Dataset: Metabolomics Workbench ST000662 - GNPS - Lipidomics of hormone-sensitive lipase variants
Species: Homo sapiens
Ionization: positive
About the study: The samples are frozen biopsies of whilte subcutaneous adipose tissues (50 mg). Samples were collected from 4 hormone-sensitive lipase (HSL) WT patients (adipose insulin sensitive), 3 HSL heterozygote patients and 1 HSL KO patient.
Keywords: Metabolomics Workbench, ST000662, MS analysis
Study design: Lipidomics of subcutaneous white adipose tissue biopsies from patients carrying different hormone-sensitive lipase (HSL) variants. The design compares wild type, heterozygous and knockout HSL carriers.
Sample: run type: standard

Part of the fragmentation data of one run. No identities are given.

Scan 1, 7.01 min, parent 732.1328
732.139|999
729.925|71
672.481|519
671.935|118
626.980|78
624.963|66
612.999|123
610.993|115
610.962|57
597.933|52
582.942|51
581.940|57
580.960|233
534.971|55
522.954|89
520.958|373
490.946|53
462.962|74
460.951|97
446.972|144
432.991|72
430.976|95
417.055|103
416.243|141
386.974|102
372.989|325
359.010|265
357.052|52
326.963|158
312.987|538
299.007|254
298.933|78
297.053|74
254.998|80
252.983|125
239.002|58

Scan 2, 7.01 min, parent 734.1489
734.148|999
717.108|26
674.484|40
657.057|25
616.177|142
614.998|31
612.997|79
609.260|35
582.959|30
580.955|67
566.978|52
566.943|31
522.954|66
521.955|28
520.952|255
506.971|47
506.939|44
460.954|90
448.970|34
446.972|83
446.936|30
432.992|236
386.971|181
374.986|35
372.991|129
372.952|34
361.007|45
359.010|47
328.966|29
326.968|50
314.984|66
313.987|35
312.986|113
312.955|34
301.006|25
299.006|108

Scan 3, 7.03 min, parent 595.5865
595.587|999
577.541|40
574.515|985
536.005|108
521.951|201
519.943|50
504.230|74
401.192|50
387.975|49
59.064|115

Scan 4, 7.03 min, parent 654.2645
654.266|854
577.187|56
535.134|356
533.121|56
491.075|62
489.056|490
475.079|98
475.043|72
451.003|66
446.972|284
445.084|99
432.991|51
403.036|123
401.020|517
400.985|999
387.002|41
386.969|54
341.018|74
327.000|60
326.967|223
267.000|88

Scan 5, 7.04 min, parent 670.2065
670.204|999
653.177|69
593.142|33
593.124|45
563.039|84
549.060|283
521.025|82
508.986|35
506.977|32
503.042|110
502.998|108
489.020|61
488.982|74
477.004|66
475.007|204
461.021|64
460.990|43
460.951|278
448.969|53
446.972|392
446.936|85
401.018|48
400.978|97
397.137|50
388.970|41
386.970|199
371.099|72
355.075|94
328.971|33
326.966|60
312.985|48
270.995|37
268.978|73
255.001|56
252.984|164
73.050|32

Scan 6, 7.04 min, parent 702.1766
702.178|999
685.149|24
655.943|22
641.963|23
595.005|27
583.044|31
581.030|251
553.058|24
535.005|46
534.970|84
522.951|31
520.955|317
508.975|54
506.974|372
506.935|24
494.993|48
492.997|146
475.004|40
462.952|68
461.960|22
460.952|431
448.935|50
446.972|281
446.935|254
434.917|31
432.994|69
432.921|80
401.024|24
400.986|31
386.970|159
372.989|59
326.967|52
312.986|42
267.038|25
253.022|34
193.053|31

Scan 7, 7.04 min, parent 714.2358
714.231|999
697.203|61
654.501|63
654.143|33
637.092|49
595.106|31
593.037|38
581.087|120
579.068|51
551.503|62
549.036|30
537.016|45
535.007|275
534.975|46
521.026|198
520.976|57
520.950|75
491.044|31
488.980|55
477.004|89
476.976|28
462.951|60
460.988|51
460.953|652
448.974|148
446.973|430
446.938|105
441.328|41
432.924|27
427.305|27
386.971|112
372.988|30
355.065|29
326.966|71
299.041|40
252.983|30

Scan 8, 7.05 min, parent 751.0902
751.089|999
656.954|36
641.978|35
641.956|82
595.935|218
583.954|45
581.962|166
581.924|127
580.960|62
580.926|65
579.537|34
571.977|56
557.533|66
525.940|53
522.947|64
521.942|48
507.967|62
506.976|73
494.012|52
492.995|72
463.951|50
461.965|80
460.951|85
447.974|64
447.935|74
446.971|69
433.994|131
387.973|119
386.968|179
373.988|88
372.996|90
327.969|49
313.988|49
312.989|114
300.013|59
299.009|32

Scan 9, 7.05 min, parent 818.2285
818.228|999
784.584|640
725.511|620
699.086|35
685.087|55
643.033|34
625.014|36
611.106|44
601.515|764
596.969|38
594.937|353
582.969|86
580.958|765
579.538|612
535.010|33
520.963|78
492.345|57
460.956|70
455.251|86
326.970|69
146.982|114

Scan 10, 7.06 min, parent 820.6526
820.654|149
762.601|999
184.074|145

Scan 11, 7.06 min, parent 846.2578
846.257|999
786.597|33
762.601|238
685.079|72
667.120|41
625.079|32
625.020|126
598.972|36
596.950|35
594.937|178
582.974|42
580.958|420
564.999|67
564.970|32
549.484|65
536.950|152
522.973|57
520.956|461
431.086|41
415.094|72
389.041|37
373.044|45
371.034|53
355.089|69
346.992|46
344.970|43
328.982|91
326.966|684
313.043|77
312.989|196
297.042|32
286.989|37
270.994|133
268.977|316
252.982|125
184.075|154

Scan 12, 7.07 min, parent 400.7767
400.777|196
384.978|48
384.954|71
327.217|96
326.965|168
310.216|219
309.211|999
163.016|74
124.998|44
